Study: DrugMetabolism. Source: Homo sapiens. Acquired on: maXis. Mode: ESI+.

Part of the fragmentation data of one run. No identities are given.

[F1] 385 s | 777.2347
+++ (> 50 %): 146.9801, 184.0737, 597.4908, 721.4857 | ++ (10–50 %): 86.0955, 297.0839, 299.0600, 300.0587, 359.0340, 359.2547, 371.1028, 372.1060, 374.0961, 445.1272, 503.0965, 575.5120, 599.4867, 722.4790, 723.4847, 773.5328, 773.6282, 775.5620

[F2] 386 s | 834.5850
+++ (> 50 %): 184.0735, 834.5945 | ++ (10–50 %): 773.5022, 780.5534, 832.5753 | + (≤ 10 %): 146.9806, 183.1155, 185.0758, 451.2996, 502.3497, 506.2899, 553.3354, 575.5060, 627.8235, 722.4760, 772.5141, 781.2094, 781.5365, 791.9675, 831.5195, 831.5729, 832.4836

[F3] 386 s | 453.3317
+++ (> 50 %): 187.0351, 453.3375 | ++ (10–50 %): 317.1439 | + (≤ 10 %): 98.1011, 119.9540, 123.0815, 188.0416, 188.9999, 231.8546, 270.1038, 310.2419, 381.7946, 392.3437, 395.0484, 431.0247, 433.4043, 449.4689, 450.2205, 451.1671, 451.1938, 451.2329

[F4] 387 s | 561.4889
+++ (> 50 %): 559.5154, 561.4886 | ++ (10–50 %): 433.3945 | + (≤ 10 %): 135.1134, 137.0918, 174.1404, 177.1255, 193.1915, 225.8758, 237.1869, 309.2259, 311.2431, 311.3161, 389.3357, 419.3934, 435.3513, 449.3640, 522.9889, 525.4734, 527.4845, 544.4813, 559.3755

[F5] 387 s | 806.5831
+++ (> 50 %): 184.0734 | ++ (10–50 %): 749.5134 | + (≤ 10 %): 146.9854, 623.4982, 625.5228, 747.5059, 804.5490

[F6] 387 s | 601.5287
+++ (> 50 %): 601.5312 | ++ (10–50 %): 599.4592 | + (≤ 10 %): 107.0859, 193.1575, 282.2657, 292.2495, 300.1255, 301.2118, 319.2196, 321.2417, 336.8076, 385.7595, 459.3604, 460.3430, 465.4666, 473.3474, 493.8228, 555.9818, 557.5059, 581.4672, 598.4456, 599.4174

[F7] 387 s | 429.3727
+++ (> 50 %): 429.3739 | ++ (10–50 %): 163.1124, 165.0896 | + (≤ 10 %): 149.0965, 166.0951, 175.1101, 177.0902, 177.1244, 187.1137, 191.1090, 205.1215, 215.1436, 219.1364, 401.3346, 411.3598

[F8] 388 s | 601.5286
+++ (> 50 %): 601.5306 | ++ (10–50 %): 318.2121, 321.2385, 459.3488, 461.4004, 599.4584 | + (≤ 10 %): 195.0995, 196.0780, 254.9405, 283.2375, 302.2107, 376.9864, 406.7333, 460.3487, 462.0093, 499.4846, 506.9423, 519.4047, 542.3710, 557.4971, 587.4962, 598.4620

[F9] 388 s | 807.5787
+++ (> 50 %): 184.0727 | ++ (10–50 %): 747.4947, 807.5710 | + (≤ 10 %): 146.9818, 185.0768, 623.5024, 624.5013, 625.5188, 626.5193, 748.5018, 749.4986, 804.5502

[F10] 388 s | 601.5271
+++ (> 50 %): 601.5322 | ++ (10–50 %): 599.4142, 599.4659 | + (≤ 10 %): 95.0841, 131.0919, 140.0677, 193.1580, 303.2325, 305.1337, 306.2599, 321.2412, 323.2624, 391.1972, 441.2627, 458.2846, 506.3544, 529.4646, 534.4974, 557.5035, 584.4658, 598.4586, 599.5198

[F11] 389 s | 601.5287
+++ (> 50 %): 601.5243 | ++ (10–50 %): 321.2354, 599.4704 | + (≤ 10 %): 132.9855, 149.1376, 195.1690, 203.0196, 217.0687, 254.2684, 265.0710, 299.2518, 323.2414, 334.1691, 459.3423, 467.3410, 534.7927, 545.4960, 548.5588, 563.4022, 598.4523, 598.5260, 599.4167

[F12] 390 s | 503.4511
+++ (> 50 %): 503.4540 | + (≤ 10 %): 98.9874, 103.0591, 135.0073, 152.0476, 239.0534, 323.8803, 336.0215, 353.0519, 391.2943, 395.0734, 420.3479, 461.4241, 478.2622, 486.3246, 501.2460, 501.3361, 501.3652

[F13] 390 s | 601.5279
+++ (> 50 %): 601.5323 | ++ (10–50 %): 321.2395, 459.3477, 599.4664 | + (≤ 10 %): 80.9463, 107.0829, 145.1008, 164.9070, 190.9029, 196.8653, 237.1402, 237.1662, 267.1300, 267.1839, 281.2411, 297.0912, 301.2092, 322.2415, 479.2679, 490.1698, 572.8347, 586.4521

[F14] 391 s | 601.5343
+++ (> 50 %): 601.5277 | ++ (10–50 %): 321.2343, 536.8378, 599.4570 | + (≤ 10 %): 84.0868, 151.1126, 222.1873, 246.2362, 281.2433, 301.2114, 319.2220, 322.2476, 335.1649, 353.2615, 435.3493, 459.3471, 460.3495, 537.4885, 562.4913, 598.3019, 598.9071, 599.3470

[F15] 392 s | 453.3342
+++ (> 50 %): 187.0363, 453.3357 | + (≤ 10 %): 188.0392

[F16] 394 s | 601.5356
+++ (> 50 %): 137.0981, 321.2374, 599.4884 | ++ (10–50 %): 121.0991, 123.1111, 158.9624, 170.1221, 171.1111, 179.1449, 181.9790, 186.1313, 191.1525, 277.2190, 321.2016, 322.2474, 324.2038, 429.3637, 437.7662, 479.2860, 562.4777, 598.4749, 598.5947

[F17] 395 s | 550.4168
+++ (> 50 %): 550.4150 | ++ (10–50 %): 90.9763, 93.0688, 105.0699, 121.0986, 142.9374, 145.0987, 157.0990, 159.1134, 173.1291, 190.1566, 192.0133, 195.1154, 199.1507, 209.1351, 229.1600, 247.1527, 261.1669, 265.1924, 271.1949, 280.2142, 548.4030

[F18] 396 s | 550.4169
+++ (> 50 %): 550.4154 | ++ (10–50 %): 81.0723, 107.0837, 119.0865, 123.1213, 135.1202, 169.1035, 171.1167, 173.1273, 174.1380, 185.1268, 194.1080, 199.1493, 209.1274, 217.0893, 295.2011, 298.3410, 443.3248, 458.3456, 459.3553, 524.9657, 548.4011

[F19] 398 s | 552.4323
+++ (> 50 %): 550.6294 | ++ (10–50 %): 550.4210 | + (≤ 10 %): 133.1007, 145.1014, 157.0983, 159.1181, 185.1390, 187.1470, 199.1453, 201.1631, 211.1466, 298.3432, 458.3560, 552.4299

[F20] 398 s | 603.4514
+++ (> 50 %): 601.5328 | ++ (10–50 %): 321.2372, 324.2048, 335.1916, 601.4026, 601.4899 | + (≤ 10 %): 195.0948, 210.9942, 270.2456, 282.1052, 335.1294, 338.6769, 379.1815, 419.2480, 523.4688, 534.8344, 543.4086, 564.5374, 568.4214, 586.4228, 600.0695, 600.5105

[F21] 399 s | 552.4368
+++ (> 50 %): 550.6302 | ++ (10–50 %): 550.4196 | + (≤ 10 %): 119.0854, 157.1021, 458.3514, 552.4316

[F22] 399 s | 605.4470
+++ (> 50 %): 603.4369, 605.4402 | ++ (10–50 %): 172.1229, 173.1712, 435.3606, 602.4672, 602.5313, 603.5402 | + (≤ 10 %): 94.0665, 113.0577, 199.9865, 208.8893, 229.0004, 265.2899, 275.1924, 315.1901, 415.1395, 467.3463, 468.9341, 479.2400, 500.4427, 557.9845

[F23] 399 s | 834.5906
+++ (> 50 %): 184.0732 | ++ (10–50 %): 832.5788, 832.6492, 834.5994 | + (≤ 10 %): 146.9824, 181.0339, 276.0634, 327.1447, 503.8989, 577.6304, 582.2463, 627.4079, 647.4905, 653.1202, 721.4882, 748.4644, 771.4794, 780.5600, 796.9654, 830.5455, 831.5884, 832.6985

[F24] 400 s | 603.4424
+++ (> 50 %): 601.4842, 601.5272 | ++ (10–50 %): 107.9636, 321.2437, 568.3698, 599.5600, 601.4197 | + (≤ 10 %): 80.9511, 158.9684, 162.9113, 176.0343, 306.9455, 316.2126, 317.2065, 405.2497, 437.1392, 459.3310, 486.3611, 501.0145, 557.5155, 562.3835, 586.5154

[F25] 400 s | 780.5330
+++ (> 50 %): 184.0727 | ++ (10–50 %): 721.4819 | + (≤ 10 %): 146.9792, 185.0762, 575.5060, 597.4792, 722.4755

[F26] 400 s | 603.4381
+++ (> 50 %): 601.4705, 601.5248, 603.4388 | ++ (10–50 %): 195.0965, 199.1207, 267.0898, 321.2361, 601.3374, 601.3842 | + (≤ 10 %): 127.1154, 150.9761, 242.8446, 265.9687, 281.0645, 282.2836, 301.0625, 322.2534, 345.3563, 470.0689, 541.9485, 557.5109, 585.5010

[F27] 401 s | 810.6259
+++ (> 50 %): 184.0732, 808.5828 | ++ (10–50 %): 146.9797, 185.0748, 264.2667, 623.5033, 747.5028, 749.5069, 806.5682, 807.5669 | + (≤ 10 %): 601.5130, 624.5063, 625.5214, 748.4940, 750.5143, 792.6759, 806.6716, 807.4884

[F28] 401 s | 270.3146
+++ (> 50 %): 270.3163 | + (≤ 10 %): 184.2050, 186.2201

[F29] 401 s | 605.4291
+++ (> 50 %): 602.4896, 603.4416 | ++ (10–50 %): 195.1031, 211.0916, 213.0034, 266.0048, 268.2992, 278.2904, 286.8015, 309.1015, 325.1687, 371.0594, 406.1585, 437.1919, 476.3116, 484.4048, 559.3059, 564.9620, 603.5123 | + (≤ 10 %): 305.3099, 483.3800, 590.5751

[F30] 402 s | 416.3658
+++ (> 50 %): 416.3644 | ++ (10–50 %): 151.0751 | + (≤ 10 %): 80.9465, 90.9774, 122.0718, 124.0921, 150.0668, 150.9928, 152.0792, 177.0938, 191.1095, 192.1083, 214.0261, 219.1351, 350.0404, 350.9951, 357.6842, 360.3021, 378.1017, 400.1316, 413.3167, 414.3513

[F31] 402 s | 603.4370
+++ (> 50 %): 601.4880, 603.4308 | ++ (10–50 %): 149.0980, 190.8954, 209.0603, 321.2404, 322.2432, 360.2272, 558.5200, 601.4161, 601.7237 | + (≤ 10 %): 176.1420, 185.1293, 264.9823, 323.2594, 345.7533, 400.0348, 436.9905, 537.4933, 557.4992, 567.4252, 584.4683

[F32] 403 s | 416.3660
+++ (> 50 %): 416.3667 | ++ (10–50 %): 151.0742 | + (≤ 10 %): 80.9471, 90.9743, 125.1325, 137.0866, 142.1702, 149.0970, 150.0681, 152.0791, 163.1446, 164.0809, 176.0810, 177.0990, 184.0734, 191.1077, 205.1201, 226.1138, 249.0568, 285.9080, 391.0803, 401.3315

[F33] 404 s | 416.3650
+++ (> 50 %): 416.3657 | ++ (10–50 %): 151.0746 | + (≤ 10 %): 80.9462, 99.0411, 107.9667, 138.0674, 150.0472, 150.0671, 152.0798, 158.9861, 165.0867, 176.0838, 190.9030, 191.1071, 238.2097, 238.8929, 242.8490, 249.0416, 307.9179, 329.2465, 414.2240, 414.3364

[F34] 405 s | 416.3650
+++ (> 50 %): 416.3662 | ++ (10–50 %): 151.0759 | + (≤ 10 %): 80.9464, 82.9432, 90.9745, 150.0665, 152.0770, 165.0905, 177.0919, 178.0919, 190.9007, 191.1067, 199.9883, 205.1173, 208.8193, 229.0632, 233.2216, 238.9066, 251.0089, 284.8058, 345.2727, 374.3060

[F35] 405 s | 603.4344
+++ (> 50 %): 603.4371 | ++ (10–50 %): 601.4755, 601.5253 | + (≤ 10 %): 111.1181, 146.1056, 170.9901, 181.0840, 196.0905, 223.0961, 264.2704, 323.2041, 357.1560, 403.4766, 462.2148, 474.3395, 475.1367, 563.3791, 563.4264, 575.8870, 600.4944, 601.4205, 601.6585

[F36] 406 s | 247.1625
+++ (> 50 %): 124.0869 | ++ (10–50 %): 80.9482, 247.1659 | + (≤ 10 %): 124.0492, 125.0884, 190.1133, 202.2202, 240.8697

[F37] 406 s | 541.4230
+++ (> 50 %): 541.4192 | ++ (10–50 %): 80.9529, 133.0850, 203.0444, 252.9854, 280.2194, 282.2832, 303.2762, 364.2818, 371.0725, 375.1989, 446.3820, 483.2394, 538.5298, 538.6160, 539.4843 | + (≤ 10 %): 159.1157, 187.9893, 235.1296, 302.8165, 329.3127, 538.4706

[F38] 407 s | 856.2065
+++ (> 50 %): 856.2137 | ++ (10–50 %): 101.0597, 168.9940, 237.0967, 298.7553, 357.0717, 358.8102, 361.2767, 372.0927, 373.0854, 448.1179, 478.3188, 505.1122, 613.4847, 683.3480, 798.5652, 800.5433 | + (≤ 10 %): 184.0812, 254.9816, 355.0729, 624.8503, 791.5289

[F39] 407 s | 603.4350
+++ (> 50 %): 601.5317, 603.4338 | ++ (10–50 %): 132.0910, 434.3585, 434.7397, 458.3224, 563.4176, 566.4525, 568.4800, 601.4746 | + (≤ 10 %): 190.9024, 224.0992, 233.9117, 273.0388, 303.2254, 333.8372, 433.3002, 437.2744, 441.3361, 561.3908, 600.4849, 601.4222

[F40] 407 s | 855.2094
+++ (> 50 %): 855.2094 | ++ (10–50 %): 355.0668, 371.1058, 372.1105, 373.1007, 430.0866, 447.1147 | + (≤ 10 %): 223.0621, 281.0475, 297.0779, 299.0584, 301.0576, 356.0756, 357.0793, 359.2801, 361.0226, 364.8922, 389.1139, 579.1334, 627.4249, 683.4050, 798.5041

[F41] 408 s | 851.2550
+++ (> 50 %): 355.0704, 371.1028, 445.1259 | ++ (10–50 %): 146.9810, 149.0439, 299.0701, 356.0765, 357.0630, 372.0661, 372.1075, 373.1039, 416.0414, 429.0859, 431.0918, 503.1089, 520.1428, 722.4681, 780.5712, 781.5656, 782.5555, 848.5264, 849.5331

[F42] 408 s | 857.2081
+++ (> 50 %): 855.2028, 857.2101 | ++ (10–50 %): 138.9043, 217.1399, 218.9147, 356.0659, 362.0235, 371.0718, 372.1036, 377.1533, 396.2820, 460.1327, 478.3313, 625.4338, 673.5355, 690.3494, 693.2885, 720.5153, 786.3020, 794.5142, 797.5149, 797.5720

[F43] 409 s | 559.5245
+++ (> 50 %): 559.5169 | ++ (10–50 %): 385.8460, 403.3495, 411.2523, 473.2487, 479.3310, 557.4985 | + (≤ 10 %): 181.0862, 213.8786, 214.0991, 272.8615, 296.8604, 334.0728, 367.2071, 390.3417, 406.7451, 499.3882, 518.9746, 533.3297, 556.4048, 556.4431, 557.3487

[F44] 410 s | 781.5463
+++ (> 50 %): 184.0725 | ++ (10–50 %): 597.4828, 781.5576 | + (≤ 10 %): 146.9809, 598.4887, 721.4771, 722.4797

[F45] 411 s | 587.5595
+++ (> 50 %): 123.0383, 299.1296, 585.4751, 585.5265 | ++ (10–50 %): 101.0587, 131.9379, 158.9630, 186.1535, 198.8639, 204.9189, 212.1533, 254.8210, 300.1293, 317.1229, 361.2246, 381.3359, 418.9822, 485.3891, 503.4198, 520.9760, 521.9793, 553.3941

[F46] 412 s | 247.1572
+++ (> 50 %): 124.0871 | ++ (10–50 %): 125.0898, 206.1420 | + (≤ 10 %): 90.9799, 148.0887, 189.1157, 201.1133, 201.9844, 217.8875

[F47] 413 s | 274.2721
+++ (> 50 %): 274.2757 | ++ (10–50 %): 256.2578 | + (≤ 10 %): 80.9465, 145.0977, 211.0719, 244.9101, 272.1633

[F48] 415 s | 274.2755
+++ (> 50 %): 274.2762 | + (≤ 10 %): 192.9026, 234.0759, 254.2496, 256.2633

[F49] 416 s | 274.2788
+++ (> 50 %): 256.2619, 272.2378 | ++ (10–50 %): 255.2381, 257.2639

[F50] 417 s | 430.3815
+++ (> 50 %): 430.3793 | ++ (10–50 %): 164.0808, 165.0910, 191.1082 | + (≤ 10 %): 95.9656, 109.0997, 121.1031, 159.1133, 163.0771, 163.1135, 166.0938, 173.1313, 176.1124, 177.0877, 203.1459, 205.1195, 219.1375, 247.1687, 288.1411, 401.3424, 411.3633, 428.4199

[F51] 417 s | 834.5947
+++ (> 50 %): 184.0726 | ++ (10–50 %): 832.5884, 834.6015 | + (≤ 10 %): 263.2684, 271.1984, 771.4935, 773.5040, 778.5780

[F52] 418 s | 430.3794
+++ (> 50 %): 165.0907, 430.3809 | ++ (10–50 %): 164.0825 | + (≤ 10 %): 152.0833, 163.1095, 166.0914, 175.1123, 191.1080, 205.1234, 219.1392

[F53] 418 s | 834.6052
+++ (> 50 %): 184.0719, 834.6077 | ++ (10–50 %): 832.5853 | + (≤ 10 %): 816.6216, 830.5759, 831.6085

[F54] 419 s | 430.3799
+++ (> 50 %): 430.3800 | ++ (10–50 %): 164.0825, 165.0905 | + (≤ 10 %): 163.1135, 166.0948, 177.0905, 191.1061, 205.1208

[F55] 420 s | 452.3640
+++ (> 50 %): 187.0374, 452.3607 | ++ (10–50 %): 101.0738, 186.0768, 188.0433, 208.0250, 450.3136 | + (≤ 10 %): 237.1076, 250.1847, 269.0765, 283.0331, 347.1883, 408.2233, 413.2845, 431.2034, 436.4116, 444.0708, 450.4754

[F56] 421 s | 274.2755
+++ (> 50 %): 274.2765 | + (≤ 10 %): 153.9419, 227.0912, 256.2652, 257.2724

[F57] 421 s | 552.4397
+++ (> 50 %): 550.6281 | + (≤ 10 %): 142.9376, 150.1350, 196.1263, 202.1410, 404.3049, 483.2965, 549.6074, 552.4371

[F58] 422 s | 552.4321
+++ (> 50 %): 550.6272 | ++ (10–50 %): 552.4240 | + (≤ 10 %): 123.1174, 298.3494, 461.3752

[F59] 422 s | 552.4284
+++ (> 50 %): 550.6287 | + (≤ 10 %): 142.9368, 197.1291, 209.1255, 298.3470, 460.3808, 549.4099

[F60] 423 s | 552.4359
+++ (> 50 %): 550.6276 | ++ (10–50 %): 552.4313 | + (≤ 10 %): 147.1172, 298.3440, 460.3668, 461.3706
